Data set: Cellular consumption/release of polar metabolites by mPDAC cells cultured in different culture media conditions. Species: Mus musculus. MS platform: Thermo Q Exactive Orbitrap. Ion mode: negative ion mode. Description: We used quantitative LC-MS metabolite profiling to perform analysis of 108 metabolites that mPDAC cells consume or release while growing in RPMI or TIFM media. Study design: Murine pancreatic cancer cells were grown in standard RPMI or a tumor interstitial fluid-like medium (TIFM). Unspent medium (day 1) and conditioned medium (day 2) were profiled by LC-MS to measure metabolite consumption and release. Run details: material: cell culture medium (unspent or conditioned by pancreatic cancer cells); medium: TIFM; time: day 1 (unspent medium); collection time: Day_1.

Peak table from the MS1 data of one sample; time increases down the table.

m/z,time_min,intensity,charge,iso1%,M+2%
384.523,9.07,5.4e4,-,-,-
162.539,9.07,4.6e4,-,-,-
74.235,9.07,4.5e4,-,-,-
272.797,9.07,4.1e4,-,-,-
86.022,9.07,3.2e4,-,-,-
96.976,9.09,2.2e5,-,-,-
162.840,9.09,2.2e5,-,-,-
160.843,9.09,2.0e5,-,-,-
96.960,9.09,2.0e5,-,-,-
276.934,9.09,1.8e5,-,-,-
96.957,9.09,1.3e5,-,-,-
268.803,9.09,1.3e5,-,-,-
201.804,9.09,1.0e5,-,-,-
145.052,9.09,7.2e4,-,-,-
98.961,9.09,6.6e4,-,-,-
275.937,9.09,5.6e4,-,-,-
149.316,9.09,5.1e4,-,-,-
168.752,9.09,4.9e4,-,-,-
208.953,9.09,4.1e4,-,-,-
80.976,9.09,3.9e4,-,-,-
90.447,9.09,3.9e4,-,-,-
74.211,9.09,2.9e4,-,-,-
234.933,9.11,1.0e5,-,-,-
251.947,9.11,9.7e4,-,-,-
129.894,9.11,8.9e4,-,-,-
434.896,9.11,7.9e4,-,-,-
266.806,9.11,7.6e4,-,-,-
350.363,9.11,7.6e4,-,-,-
668.144,9.11,6.8e4,-,-,-
294.402,9.11,6.1e4,-,-,-
165.602,9.11,5.7e4,-,-,-
257.927,9.11,5.6e4,-,-,-
188.419,9.11,5.6e4,-,-,-
301.903,9.11,5.4e4,-,-,-
128.692,9.11,5.1e4,-,-,-
74.216,9.11,4.9e4,-,-,-
79.106,9.11,4.3e4,-,-,-
181.100,9.11,3.8e4,-,-,-
73.602,9.11,3.6e4,-,-,-
85.199,9.11,3.5e4,-,-,-
71.795,9.11,2.9e4,-,-,-
254.940,9.13,1.7e5,-,-,-
70.947,9.13,1.6e5,-,-,-
136.864,9.13,1.1e5,-,-,-
154.882,9.13,8.7e4,-,-,-
74.941,9.13,8.7e4,-,-,-
662.407,9.13,7.1e4,-,-,-
121.984,9.13,6.4e4,-,-,-
350.358,9.13,6.3e4,-,-,-
469.737,9.13,5.9e4,-,-,-
411.495,9.13,5.2e4,-,-,-
121.034,9.13,5.1e4,-,-,-
85.203,9.13,5.1e4,-,-,-
109.795,9.13,4.8e4,-,-,-
221.007,9.13,4.3e4,-,-,-
85.206,9.13,4.1e4,-,-,-
193.817,9.13,4.1e4,-,-,-
125.902,9.13,4.0e4,-,-,-
541.278,9.13,4.0e4,-,-,-
227.528,9.13,3.4e4,-,-,-
74.531,9.13,3.2e4,-,-,-
74.222,9.13,3.1e4,-,-,-
150.888,9.15,2.0e5,-,-,-
119.987,9.15,1.6e5,-,-,-
290.908,9.15,1.5e5,-,-,-
210.844,9.15,1.4e5,-,-,-
208.847,9.15,1.0e5,-,-,-
865.170,9.15,9.1e4,-,-,-
155.912,9.15,7.5e4,-,-,-
159.429,9.15,7.2e4,-,-,-
115.004,9.15,6.6e4,-,-,-
216.296,9.15,6.2e4,-,-,-
115.603,9.15,4.7e4,-,-,-
108.137,9.15,4.7e4,-,-,-
158.589,9.15,4.4e4,-,-,-
168.752,9.15,4.4e4,-,-,-
506.351,9.15,4.2e4,-,-,-
96.132,9.15,4.2e4,-,-,-
85.251,9.15,3.8e4,-,-,-
121.884,9.15,3.2e4,-,-,-
98.958,9.17,1.4e5,-,-,-
637.940,9.17,1.3e5,-,-,-
96.958,9.17,1.3e5,-,-,-
150.891,9.17,1.2e5,-,-,-
166.027,9.17,9.5e4,-,-,-
464.241,9.17,9.3e4,-,-,-
341.018,9.17,8.0e4,-,-,-
115.989,9.17,7.3e4,-,-,-
197.960,9.17,6.0e4,-,-,-
340.832,9.17,5.6e4,-,-,-
329.155,9.17,5.4e4,-,-,-
197.527,9.17,5.2e4,-,-,-
192.245,9.17,5.0e4,-,-,-
144.137,9.17,4.9e4,-,-,-
137.998,9.17,4.8e4,-,-,-
74.843,9.17,4.8e4,-,-,-
184.705,9.17,4.8e4,-,-,-
74.225,9.17,4.7e4,-,-,-
211.733,9.17,4.7e4,-,-,-
205.874,9.17,4.7e4,-,-,-
119.313,9.17,4.5e4,-,-,-
260.920,9.17,4.2e4,-,-,-
237.872,9.17,3.9e4,-,-,-
179.924,9.17,3.8e4,-,-,-
93.007,9.17,3.8e4,-,-,-
88.799,9.17,3.8e4,-,-,-
89.206,9.17,3.8e4,-,-,-
81.553,9.17,3.8e4,-,-,-
74.243,9.17,3.6e4,-,-,-
85.233,9.17,3.0e4,-,-,-
220.015,9.19,1.1e5,-,-,-
96.986,9.19,1.0e5,-,-,-
118.953,9.19,9.0e4,-,-,-
212.841,9.19,8.5e4,-,-,-
98.958,9.19,8.3e4,-,-,-
164.837,9.19,7.4e4,-,-,-
159.547,9.19,7.2e4,-,-,-
88.005,9.19,6.9e4,-,-,-
523.371,9.19,6.0e4,-,-,-
152.873,9.19,5.9e4,-,-,-
436.949,9.19,5.5e4,-,-,-
167.045,9.19,5.4e4,-,-,-
188.417,9.19,5.3e4,-,-,-
256.743,9.19,5.2e4,-,-,-
152.888,9.19,5.1e4,-,-,-
667.688,9.19,4.9e4,-,-,-
287.176,9.19,4.9e4,-,-,-
360.118,9.19,4.6e4,-,-,-
395.752,9.19,4.3e4,-,-,-
241.031,9.19,4.3e4,-,-,-
74.227,9.19,4.2e4,-,-,-
109.239,9.19,4.2e4,-,-,-
85.212,9.19,4.1e4,-,-,-
312.353,9.19,4.0e4,-,-,-
189.078,9.19,3.9e4,-,-,-
72.391,9.19,3.2e4,-,-,-
82.274,9.19,3.2e4,-,-,-
318.013,9.21,1.9e5,-,-,-
423.932,9.21,1.7e5,-,-,-
252.103,9.21,1.3e5,-,-,-
135.896,9.21,1.2e5,-,-,-
396.987,9.21,9.4e4,-,-,-
325.029,9.21,9.2e4,-,-,-
523.383,9.21,7.4e4,-,-,-
269.129,9.21,7.2e4,-,-,-
586.758,9.21,7.0e4,-,-,-
271.319,9.21,6.0e4,-,-,-
668.153,9.21,5.8e4,-,-,-
98.981,9.21,5.5e4,-,-,-
222.012,9.21,5.4e4,-,-,-
341.003,9.21,5.1e4,-,-,-
92.471,9.21,4.8e4,-,-,-
81.197,9.21,4.4e4,-,-,-
76.960,9.21,4.1e4,-,-,-
159.067,9.21,4.0e4,-,-,-
133.802,9.21,3.9e4,-,-,-
340.982,9.21,3.8e4,-,-,-
166.923,9.21,2.5e4,-,-,-
135.069,9.23,2.2e5,-,-,-
76.971,9.23,2.0e5,-,-,-
295.010,9.23,1.4e5,-,-,-
159.488,9.23,1.4e5,-,-,-
222.049,9.23,1.2e5,-,-,-
174.830,9.23,4.9e4,-,-,-
167.041,9.23,4.5e4,-,-,-
104.413,9.23,4.0e4,-,-,-
162.539,9.23,3.9e4,-,-,-
173.091,9.23,3.4e4,-,-,-
256.740,9.23,3.3e4,-,-,-
177.846,9.23,3.2e4,-,-,-
74.219,9.23,3.1e4,-,-,-
85.184,9.23,3.1e4,-,-,-
260.982,9.25,1.7e5,-,-,-
194.908,9.25,1.7e5,-,-,-
172.832,9.25,1.3e5,-,-,-
232.615,9.25,4.2e4,-,-,-
258.984,9.27,1.7e5,-,-,-
168.838,9.27,1.4e5,-,-,-
85.013,9.27,8.0e4,-,-,-
214.997,9.27,5.8e4,-,-,-
72.690,9.27,2.7e4,-,-,-
98.976,9.29,1.9e5,-,-,-
395.100,9.29,1.6e5,-,-,-
215.048,9.29,1.6e5,-,-,-
74.025,9.29,1.2e5,-,-,-
215.069,9.29,8.5e4,-,-,-
255.824,9.29,7.5e4,-,-,-
823.960,9.29,4.4e4,-,-,-
210.941,9.29,4.4e4,-,-,-
237.016,9.29,4.1e4,-,-,-
586.766,9.29,3.9e4,-,-,-
167.049,9.29,3.2e4,-,-,-
128.973,9.29,3.1e4,-,-,-
116.036,9.29,3.0e4,-,-,-
102.876,9.29,2.2e4,-,-,-
113.226,9.29,2.0e4,-,-,-
257.821,9.31,8.9e4,-,-,-
203.058,9.31,3.4e4,-,-,-
94.204,9.31,2.8e4,-,-,-
85.030,9.33,9.9e4,-,-,-
397.096,9.33,6.9e4,-,-,-
176.011,9.33,6.6e4,-,-,-
118.056,9.33,5.6e4,-,-,-
865.166,9.33,5.1e4,-,-,-
116.973,9.33,5.1e4,-,-,-
129.057,9.33,5.0e4,-,-,-
137.993,9.33,4.1e4,-,-,-
90.447,9.33,2.5e4,-,-,-
176.458,9.33,2.4e4,-,-,-
87.592,9.33,2.4e4,-,-,-
74.025,9.35,1.7e5,-,-,-
212.023,9.35,7.0e4,-,-,-
215.064,9.35,5.2e4,-,-,-
76.032,9.35,3.2e4,-,-,-
85.191,9.35,2.2e4,-,-,-
182.086,9.37,1.3e5,-,-,-
284.065,9.37,9.1e4,-,-,-
401.120,9.37,3.8e4,-,-,-
235.955,9.37,3.7e4,-,-,-
164.985,9.37,3.0e4,-,-,-
242.963,9.37,2.8e4,-,-,-
328.030,9.39,6.6e4,-,-,-
190.041,9.39,6.3e4,-,-,-
176.046,9.39,4.8e4,-,-,-
159.484,9.39,3.9e4,-,-,-
292.019,9.39,3.3e4,-,-,-
161.081,9.39,2.5e4,-,-,-
302.130,9.41,7.1e4,-,-,-
294.072,9.41,4.9e4,-,-,-
143.073,9.41,2.2e4,-,-,-
242.069,9.43,9.1e4,-,-,-
159.080,9.43,6.3e4,-,-,-
309.134,9.43,4.1e4,-,-,-
256.744,9.43,3.1e4,-,-,-
304.137,9.45,1.4e5,-,-,-
292.075,9.45,9.2e4,-,-,-
197.097,9.45,4.1e4,-,-,-
157.125,9.45,2.7e4,-,-,-
159.495,9.45,2.6e4,-,-,-
115.993,9.45,2.3e4,-,-,-
261.059,9.45,2.1e4,-,-,-
436.163,9.47,6.9e4,-,-,-
326.126,9.47,6.7e4,-,-,-
215.006,9.47,5.0e4,-,-,-
155.061,9.47,4.7e4,-,-,-
166.995,9.47,4.3e4,-,-,-
115.004,9.47,4.2e4,-,-,-
242.082,9.47,4.2e4,-,-,-
96.961,9.47,4.0e4,-,-,-
346.169,9.47,3.7e4,-,-,-
159.429,9.47,3.6e4,-,-,-
306.103,9.47,3.5e4,-,-,-
174.018,9.47,3.2e4,-,-,-
91.031,9.47,2.7e4,-,-,-
137.026,9.47,2.1e4,-,-,-
387.168,9.49,1.9e5,1,14,-
188.022,9.49,8.7e4,-,-,-
134.037,9.49,7.9e4,-,-,-
297.111,9.49,7.1e4,-,-,-
637.957,9.49,5.3e4,-,-,-
226.050,9.49,5.0e4,-,-,-
214.076,9.49,4.7e4,-,-,-
190.020,9.49,4.3e4,-,-,-
256.238,9.49,3.5e4,-,-,-
250.852,9.49,3.2e4,-,-,-
282.094,9.49,3.0e4,-,-,-
469.730,9.49,2.9e4,-,-,-
159.068,9.49,2.9e4,-,-,-
98.840,9.49,2.8e4,-,-,-
589.218,9.49,2.2e4,-,-,-
256.098,9.51,1.3e5,-,-,-
135.032,9.51,6.1e4,-,-,-
230.022,9.51,5.4e4,-,-,-
698.306,9.51,3.7e4,-,-,-
87.046,9.51,3.3e4,-,-,-
116.026,9.51,2.7e4,-,-,-
241.074,9.51,2.3e4,-,-,-
149.996,9.51,2.2e4,-,-,-
130.076,9.51,2.2e4,-,-,-
261.134,9.53,2.1e5,-,-,-
131.060,9.53,1.6e5,-,-,-
197.024,9.53,1.5e5,-,-,-
125.002,9.53,8.0e4,-,-,-
214.046,9.53,6.8e4,-,-,-
168.037,9.53,6.5e4,-,-,-
90.045,9.53,6.2e4,-,-,-
334.965,9.53,4.7e4,-,-,-
676.330,9.53,4.7e4,-,-,-
649.311,9.53,4.6e4,-,-,-
135.046,9.53,3.8e4,-,-,-
166.040,9.55,1.2e5,-,-,-
75.009,9.55,5.5e4,-,-,-
523.274,9.55,5.4e4,-,-,-
116.073,9.55,3.8e4,-,-,-
127.898,9.55,3.8e4,-,-,-
785.419,9.55,3.7e4,-,-,-
567.236,9.55,3.5e4,-,-,-
138.020,9.55,3.5e4,-,-,-
104.004,9.55,2.9e4,-,-,-
146.692,9.55,2.5e4,-,-,-
193.543,9.55,2.2e4,-,-,-
131.860,9.55,2.1e4,-,-,-
392.205,9.57,1.5e5,-,-,-
268.098,9.57,1.3e5,-,-,-
94.978,9.57,1.1e5,-,-,-
654.346,9.57,6.9e4,-,-,-
89.038,9.57,5.7e4,-,-,-
83.015,9.57,5.7e4,-,-,-
385.119,9.57,3.7e4,-,-,-
159.432,9.57,3.2e4,-,-,-
159.551,9.57,2.8e4,-,-,-
411.396,9.57,2.6e4,-,-,-
227.529,9.57,2.3e4,-,-,-
179.925,9.57,2.1e4,-,-,-
121.235,9.57,2.1e4,-,-,-
421.583,9.57,2.1e4,-,-,-
152.045,9.59,1.6e5,-,-,-
130.059,9.59,1.1e5,-,-,-
195.081,9.59,6.4e4,-,-,-
116.036,9.59,3.6e4,-,-,-
115.004,9.59,3.4e4,-,-,-
130.050,9.59,3.0e4,-,-,-
379.149,9.60,6.3e4,-,-,-
102.029,9.60,6.2e4,-,-,-
545.256,9.60,5.9e4,-,-,-
572.269,9.60,4.1e4,-,-,-
128.998,9.60,3.3e4,-,-,-
157.052,9.60,3.0e4,-,-,-
115.969,9.60,2.7e4,-,-,-
215.076,9.60,2.6e4,-,-,-
312.353,9.60,2.4e4,-,-,-
340.956,9.60,2.4e4,-,-,-
130.846,9.60,2.2e4,-,-,-
192.039,9.60,2.1e4,-,-,-
165.042,9.60,2.1e4,-,-,-
268.106,9.62,1.8e5,-,-,-
372.133,9.62,1.7e5,-,-,-
316.148,9.62,1.4e5,-,-,-
141.992,9.62,1.3e5,-,-,-
553.193,9.62,1.1e5,-,-,-
546.176,9.62,8.6e4,-,-,-
239.025,9.62,7.6e4,-,-,-
139.986,9.62,7.5e4,-,-,-
289.052,9.62,6.5e4,-,-,-
217.020,9.62,6.0e4,-,-,-
865.171,9.62,4.4e4,-,-,-
159.547,9.62,3.9e4,-,-,-
304.030,9.62,3.3e4,-,-,-
167.029,9.62,2.4e4,-,-,-
90.447,9.62,2.0e4,-,-,-
88.765,9.62,2.0e4,-,-,-
463.097,9.64,2.0e5,1,18,-
311.132,9.64,1.5e5,1,33,-
154.949,9.64,4.7e4,-,-,-
184.075,9.64,4.1e4,-,-,-
215.057,9.64,3.9e4,-,-,-
142.997,9.64,3.8e4,-,-,-
175.063,9.64,3.1e4,-,-,-
146.047,9.64,2.1e4,-,-,-
123.049,9.66,1.8e5,-,-,-
276.105,9.66,8.4e4,-,-,-
215.021,9.66,7.6e4,-,-,-
462.100,9.66,7.4e4,-,-,-
332.111,9.66,7.3e4,-,-,-
212.067,9.66,6.8e4,-,-,-
153.018,9.66,5.9e4,-,-,-
299.101,9.66,4.4e4,-,-,-
111.021,9.66,4.0e4,-,-,-
305.098,9.66,3.6e4,-,-,-
257.035,9.66,2.9e4,-,-,-
160.028,9.66,2.7e4,-,-,-
85.030,9.68,1.9e5,-,-,-
248.074,9.68,1.1e5,-,-,-
222.064,9.68,1.1e5,-,-,-
445.086,9.68,6.7e4,-,-,-
136.053,9.68,6.7e4,-,-,-
417.191,9.68,6.3e4,-,-,-
423.964,9.68,5.5e4,-,-,-
224.067,9.68,4.8e4,-,-,-
225.063,9.68,4.2e4,-,-,-
290.140,9.68,2.5e4,-,-,-
97.030,9.68,2.3e4,-,-,-
94.774,9.68,2.2e4,-,-,-
149.056,9.70,1.6e5,-,-,-
282.036,9.70,1.3e5,-,-,-
194.048,9.70,1.2e5,-,-,-
125.025,9.70,1.0e5,-,-,-
74.024,9.70,1.0e5,-,-,-
201.040,9.70,7.7e4,-,-,-
204.058,9.70,7.6e4,-,-,-
381.104,9.70,5.6e4,-,-,-
217.021,9.70,5.4e4,-,-,-
275.121,9.70,4.9e4,-,-,-
469.117,9.70,4.9e4,-,-,-
179.049,9.70,4.8e4,-,-,-
541.074,9.70,4.3e4,-,-,-
552.195,9.70,3.9e4,-,-,-
73.030,9.70,3.1e4,-,-,-
100.031,9.70,2.8e4,-,-,-
168.991,9.70,2.6e4,-,-,-
